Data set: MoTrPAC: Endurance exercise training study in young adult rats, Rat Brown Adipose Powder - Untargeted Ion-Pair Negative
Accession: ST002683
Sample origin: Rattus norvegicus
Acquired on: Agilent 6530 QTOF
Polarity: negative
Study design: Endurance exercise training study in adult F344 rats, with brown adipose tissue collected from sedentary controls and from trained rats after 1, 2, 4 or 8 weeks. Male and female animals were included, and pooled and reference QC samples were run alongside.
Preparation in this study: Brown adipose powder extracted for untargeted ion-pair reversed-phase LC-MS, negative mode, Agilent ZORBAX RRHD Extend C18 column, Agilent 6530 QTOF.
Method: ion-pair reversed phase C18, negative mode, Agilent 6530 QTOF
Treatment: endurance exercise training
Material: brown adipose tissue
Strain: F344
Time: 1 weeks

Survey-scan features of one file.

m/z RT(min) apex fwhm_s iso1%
96.970 7.83 8.0e3 10 -
168.991 7.83 4.5e3 7 -
338.990 7.85 3.3e3 6 -
360.974 7.85 3.0e3 6 -
268.918 7.85 2.2e3 9 -
599.986 7.87 3.7e3 7 -
515.009 7.88 1.1e4 7 16
449.058 7.88 1.1e4 5 -
583.058 7.88 6.3e3 7 19
511.037 7.88 5.5e3 5 -
861.026 7.88 4.9e3 5 31
767.021 7.88 3.9e3 7 -
509.016 7.88 3.4e3 6 -
706.993 7.88 3.0e3 5 -
427.014 7.90 1.1e4 7 20
839.041 7.90 9.6e3 7 -
386.024 7.90 9.6e3 7 -
503.000 7.90 7.2e3 7 -
748.007 7.90 6.7e3 9 22
78.960 7.90 6.6e3 7 -
1009.048 7.90 6.6e3 6 41
438.969 7.90 5.9e3 8 24
302.003 7.90 4.4e3 7 -
691.028 7.90 4.2e3 7 45
685.015 7.90 4.1e3 6 38
1163.080 7.90 3.9e3 6 50
1031.030 7.90 3.8e3 7 56
1185.056 7.90 3.7e3 5 46
441.946 7.90 3.7e3 7 -
442.985 7.90 3.5e3 7 -
483.991 7.90 3.3e3 7 -
505.976 7.90 3.3e3 7 -
527.961 7.90 3.2e3 7 -
1094.022 7.90 3.2e3 6 37
520.974 7.90 3.1e3 6 -
661.083 7.90 3.0e3 6 -
524.980 7.90 3.0e3 7 -
745.032 7.90 2.6e3 7 -
360.983 7.90 2.5e3 5 -
508.952 7.90 2.4e3 10 -
1113.040 7.90 2.3e3 5 38
553.046 7.90 2.2e3 7 -
423.970 7.92 1.0e4 7 -
429.988 7.92 9.2e3 7 16
492.983 7.92 8.6e3 8 -
486.967 7.92 7.7e3 6 15
280.023 7.92 4.5e3 7 -
481.017 7.92 4.1e3 7 25
769.990 7.92 3.4e3 6 31
211.001 7.92 2.8e3 6 -
789.003 7.92 2.7e3 7 37
511.991 7.92 2.6e3 8 -
1100.042 7.93 3.6e3 6 37
832.985 7.93 3.2e3 7 25
789.073 7.93 2.7e3 4 -
161.913 7.95 3.1e3 4 -
577.961 7.95 2.5e3 4 -
780.121 8.00 2.7e3 5 -
1087.022 8.02 4.7e3 6 -
447.952 8.02 4.6e3 6 -
801.990 8.02 4.5e3 7 27
434.041 8.02 4.4e3 6 -
1034.061 8.02 4.0e3 6 41
517.000 8.02 3.9e3 7 -
78.954 8.02 3.4e3 7 -
510.944 8.02 3.1e3 7 -
1056.043 8.02 3.0e3 5 -
453.968 8.02 2.7e3 7 -
368.996 8.03 1.1e4 7 -
1102.031 8.03 1.0e4 7 -
446.934 8.03 8.1e3 7 -
816.998 8.03 7.7e3 7 -
444.982 8.03 6.8e3 7 22
459.989 8.03 4.7e3 7 30
795.974 8.03 4.0e3 7 -
370.043 8.03 2.9e3 7 -
1076.564 8.03 2.9e3 5 105
1058.580 8.03 2.8e3 5 -
450.993 8.03 2.7e3 7 -
1061.555 8.03 2.4e3 6 -
210.986 8.03 2.4e3 6 -
895.050 8.03 2.3e3 6 63
1088.087 8.05 1.2e4 5 46
384.006 8.05 1.1e4 6 18
1117.039 8.05 8.2e3 6 46
1110.069 8.05 5.3e3 6 -
810.983 8.05 5.0e3 7 27
461.944 8.05 3.9e3 7 -
832.010 8.05 3.4e3 7 -
1065.575 8.05 3.4e3 5 -
306.055 8.05 3.3e3 7 -
516.959 8.05 2.6e3 7 -
1069.062 8.05 2.5e3 5 122
1084.068 8.05 2.4e3 4 124
532.008 8.05 2.3e3 12 -
216.988 8.07 7.0e3 7 -
462.960 8.07 4.3e3 5 -
754.009 8.07 3.3e3 6 33
525.951 8.07 2.8e3 7 -
466.003 8.07 2.7e3 7 -
1132.049 8.07 2.7e3 6 -
433.030 8.07 2.5e3 7 -
408.007 8.13 2.8e3 8 -
124.984 8.20 2.7e3 18 -
381.009 8.23 3.7e3 22 -
306.051 8.23 3.1e3 5 -
225.927 8.25 5.6e3 21 -
161.914 8.25 4.8e3 22 -
299.006 8.26 4.0e3 23 15
219.978 8.28 4.6e3 22 -
143.992 8.28 4.0e3 22 -
349.045 8.28 3.3e3 8 21
134.048 8.33 3.8e3 5 -
356.104 8.35 3.5e3 5 -
434.072 8.36 5.3e3 8 -
116.929 8.38 3.0e3 12 -
354.134 8.40 4.8e3 5 -
141.017 8.40 3.1e3 22 -
358.198 8.40 2.5e3 12 26
383.984 8.40 2.3e3 21 -
217.003 8.41 7.5e3 23 15
420.042 8.45 4.8e3 5 -
273.997 8.45 2.3e3 3 -
321.049 8.46 5.0e3 5 20
680.112 8.48 6.6e3 5 -
682.128 8.50 1.1e4 6 33
509.994 8.50 5.9e3 13 23
1027.173 8.50 5.7e3 5 37
709.123 8.50 5.4e3 8 -
1029.191 8.50 4.8e3 4 -
668.112 8.50 3.7e3 5 -
360.073 8.50 3.2e3 7 -
464.974 8.50 3.1e3 10 -
812.037 8.50 2.3e3 11 -
504.045 8.51 1.0e4 10 -
707.136 8.51 6.1e3 6 -
450.041 8.51 5.7e3 12 -
813.074 8.51 5.3e3 11 36
1100.116 8.51 3.8e3 10 -
1080.135 8.51 3.1e3 9 -
792.090 8.51 3.1e3 10 -
361.075 8.53 1.0e4 7 -
1055.200 8.53 1.0e4 7 -
1062.666 8.53 8.9e3 8 21
59.959 8.53 8.1e3 5 -
793.045 8.53 7.7e3 9 -
1059.156 8.53 5.7e3 7 100
211.002 8.53 4.9e3 12 -
461.997 8.53 4.9e3 10 39
1096.101 8.53 4.8e3 9 49
737.082 8.53 4.7e3 10 32
888.633 8.53 4.3e3 7 35
1070.148 8.53 4.1e3 8 93
61.062 8.53 4.1e3 6 -
896.615 8.53 4.1e3 7 60
1081.139 8.53 3.9e3 7 68
60.116 8.53 3.5e3 5 -
61.114 8.53 3.5e3 5 -
80.564 8.53 3.4e3 5 -
59.802 8.53 3.3e3 5 -
60.037 8.53 3.1e3 5 -
663.135 8.53 2.9e3 5 -
59.853 8.53 2.9e3 5 -
1054.198 8.53 2.7e3 7 -
61.167 8.53 2.6e3 5 -
102.237 8.53 2.5e3 5 -
124.244 8.53 2.5e3 4 -
89.835 8.53 2.5e3 4 -
61.009 8.53 2.5e3 4 -
62.334 8.53 2.5e3 5 -
80.625 8.53 2.3e3 5 -
63.293 8.53 2.3e3 5 -
63.373 8.53 2.3e3 7 -
61.776 8.53 2.2e3 6 -
78.960 8.55 9.3e3 8 -
300.107 8.55 7.9e3 5 -
368.038 8.55 7.7e3 10 24
443.986 8.55 5.3e3 7 -
1073.155 8.55 5.2e3 8 87
507.020 8.55 5.0e3 11 25
63.454 8.55 4.7e3 5 -
59.880 8.55 4.6e3 5 -
61.696 8.55 4.2e3 6 -
61.617 8.55 3.6e3 5 -
666.109 8.55 3.3e3 6 -
79.267 8.55 3.0e3 4 -
459.196 8.55 2.6e3 5 -
62.280 8.55 2.5e3 5 -
61.221 8.55 2.5e3 5 -
316.075 8.55 2.4e3 6 -
606.086 8.55 2.3e3 11 -
749.039 8.55 2.3e3 9 -
60.065 8.55 2.3e3 4 -
1077.182 8.55 2.3e3 9 -
91.886 8.55 2.3e3 5 -
128.929 8.55 2.2e3 5 -
274.024 8.55 2.2e3 7 -
303.081 8.56 9.6e3 8 15
791.087 8.56 8.7e3 9 -
1079.135 8.56 7.7e3 9 -
